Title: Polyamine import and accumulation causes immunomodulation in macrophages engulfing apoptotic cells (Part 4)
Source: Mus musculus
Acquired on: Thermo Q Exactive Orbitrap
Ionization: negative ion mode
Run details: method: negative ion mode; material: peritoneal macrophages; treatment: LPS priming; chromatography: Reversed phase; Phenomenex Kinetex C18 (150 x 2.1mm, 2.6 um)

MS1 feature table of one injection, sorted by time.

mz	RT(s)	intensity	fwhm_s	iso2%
125.899	247	1.4e4	4	-
113.925	247	9.7e3	2	-
112.988	247	1.2e4	2	-
93.033	248	1.2e4	3	-
209.849	248	9.1e3	6	-
232.978	248	1.9e4	28	-
134.888	248	1.8e4	5	-
194.056	248	1.6e4	14	-
118.003	248	1.2e4	11	-
163.050	248	1.2e4	4	-
125.927	248	1.2e4	3	-
135.970	248	1.0e4	9	-
94.976	248	9.6e3	24	-
167.045	248	1.5e4	26	-
136.990	248	1.4e4	8	-
270.859	248	1.1e4	7	-
269.860	248	1.0e4	4	-
166.025	248	9.7e3	5	-
128.958	249	1.4e4	24	-
180.858	249	9.9e3	3	-
109.998	249	1.0e4	13	-
90.026	250	8.0e3	16	-
129.065	250	7.4e3	5	-
131.045	250	1.1e4	7	-
109.036	250	1.2e4	4	-
93.021	250	1.0e4	7	-
219.175	250	9.8e3	5	-
198.953	250	8.5e3	3	-
117.037	250	7.9e3	11	-
199.133	250	7.6e3	5	-
138.018	251	2.6e4	33	-
100.998	251	2.2e4	6	-
209.067	251	9.8e3	5	-
125.927	251	9.6e3	7	-
170.081	251	8.6e3	2	-
140.938	251	8.2e3	4	-
159.101	251	8.0e3	3	-
346.055	251	7.9e3	3	-
180.040	251	1.5e4	21	-
140.070	251	1.1e4	8	-
115.022	251	8.3e3	7	-
151.014	252	9.8e3	5	-
112.988	252	1.1e4	7	-
104.034	253	9.7e3	42	-
159.084	253	9.7e3	7	-
103.017	253	9.4e3	12	-
97.011	253	7.1e3	3	-
112.980	254	1.4e4	16	-
131.035	254	2.4e4	4	-
156.055	254	7.6e3	3	-
145.024	254	7.4e3	2	-
154.927	256	8.9e3	9	-
164.956	256	4.2e4	23	-
109.984	256	1.0e4	19	-
144.974	256	8.9e3	6	-
136.990	256	8.5e3	8	-
129.004	256	7.2e3	6	-
204.970	257	2.3e4	18	-
228.931	257	1.9e4	15	-
220.965	257	1.9e4	12	-
178.972	257	1.5e4	15	-
209.003	257	1.3e4	10	-
112.022	257	1.0e4	14	-
126.995	257	8.5e3	11	-
156.990	257	6.9e3	4	-
199.133	257	6.7e3	3	-
218.949	257	6.9e4	15	-
232.965	257	2.8e4	10	-
194.988	257	2.6e4	16	-
169.050	257	2.5e4	35	-
258.942	257	1.8e4	7	-
181.008	257	1.6e4	14	-
230.955	257	1.5e4	21	-
286.937	257	1.3e4	10	-
159.101	257	8.3e3	5	-
288.952	257	7.7e3	7	-
135.970	257	7.5e3	5	-
246.981	257	6.8e3	3	-
118.968	257	6.4e3	5	-
111.038	258	8.1e3	6	-
154.935	258	7.6e3	18	-
300.952	258	7.4e3	5	-
180.972	258	3.3e4	13	-
248.960	258	1.7e4	12	-
234.981	258	1.4e4	9	-
100.990	258	7.2e3	6	-
157.010	258	6.7e3	4	-
143.020	258	6.2e3	4	-
112.988	259	1.5e4	2	-
262.976	259	1.4e4	9	-
185.081	259	7.4e3	7	-
127.005	259	6.7e3	4	-
86.006	259	6.4e3	6	-
256.926	259	1.0e4	12	-
142.948	259	8.4e3	8	-
103.017	260	1.2e4	8	-
244.970	260	7.9e3	8	-
208.920	260	7.6e3	12	-
152.082	260	7.1e3	3	-
273.883	260	8.1e3	7	-
117.033	260	7.2e3	5	-
109.022	261	8.5e3	5	-
233.066	262	7.3e3	11	-
119.043	262	6.8e3	4	-
80.000	262	6.8e3	9	-
201.039	263	1.2e4	30	-
116.009	263	6.6e3	4	-
124.002	263	1.6e4	6	-
426.021	263	8.7e3	25	-
124.015	263	6.8e3	8	-
217.853	263	6.6e3	4	-
138.018	264	2.3e4	6	-
97.010	264	1.4e4	13	-
125.042	264	1.0e4	12	-
139.002	264	1.0e4	41	-
146.993	264	8.9e3	6	-
219.175	264	8.6e3	8	-
199.133	264	7.4e3	5	-
154.995	264	6.7e3	4	-
111.026	264	1.2e4	15	-
227.201	264	7.8e3	4	-
124.998	264	7.3e3	6	-
93.044	264	5.9e3	2	-
138.018	265	2.1e4	4	-
185.045	265	1.1e4	24	-
102.063	265	8.2e3	17	-
174.985	265	8.0e3	7	-
111.038	265	8.0e3	3	-
214.939	265	7.3e3	11	-
136.961	265	6.8e3	3	-
100.990	265	6.7e3	5	-
144.073	265	6.6e3	6	-
156.004	265	6.4e3	8	-
145.024	266	7.7e3	11	-
92.926	266	8.6e3	29	-
135.970	266	7.9e3	20	-
201.905	266	5.7e3	7	-
142.061	267	8.2e3	9	-
155.106	267	6.7e3	9	-
171.001	267	6.5e3	5	-
116.009	267	6.5e3	8	-
153.041	267	6.4e3	4	-
126.066	267	6.2e3	9	-
124.002	268	1.7e4	6	-
145.069	268	6.4e3	5	-
152.082	269	8.7e3	6	-
159.101	269	8.6e3	16	-
177.040	269	7.5e3	10	-
149.054	269	6.4e3	6	-
138.018	269	2.3e4	2	-
117.033	269	7.9e3	5	-
154.927	269	7.6e3	5	-
150.997	269	6.2e3	10	-
139.943	270	5.2e3	2	-
117.037	271	7.0e3	8	-
136.990	271	6.7e3	12	-
160.953	271	5.4e3	5	-
149.023	272	8.4e3	11	-
110.974	272	6.6e3	7	-
113.925	272	6.1e3	6	-
93.033	272	1.1e4	35	-
138.038	272	5.8e3	6	-
124.002	273	1.7e4	3	-
154.989	273	6.8e3	9	-
196.868	273	8.2e3	12	-
147.030	273	7.7e3	10	-
111.038	273	7.1e3	13	-
167.056	273	7.0e3	12	-
177.040	273	6.6e3	2	-
100.990	273	5.7e3	5	-
138.018	273	2.5e4	20	-
154.995	273	5.2e3	3	-
88.047	274	6.4e3	5	-
94.982	274	6.3e3	5	-
126.066	274	7.9e3	6	-
233.066	274	6.4e3	9	-
205.072	274	5.9e3	3	-
86.006	275	7.2e3	26	-
505.987	275	8.4e3	27	-
116.937	275	6.0e3	5	-
123.044	276	5.2e3	3	-
124.002	276	1.6e4	4	-
112.981	276	1.4e4	6	-
156.004	276	7.9e3	15	-
112.980	277	1.6e4	17	-
94.982	277	7.2e3	3	-
124.015	279	6.7e3	2	-
124.998	279	5.5e3	6	-
147.055	279	7.0e3	5	-
150.997	279	8.8e3	10	-
273.883	279	6.7e3	3	-
173.117	279	6.5e3	23	-
154.927	279	6.3e3	7	-
109.984	279	6.2e3	3	-
139.943	279	5.6e3	5	-
258.942	279	5.0e3	4	-
159.101	280	6.6e3	12	-
124.002	280	1.8e4	2	-
161.011	280	5.7e3	7	-
100.990	280	5.2e3	7	-
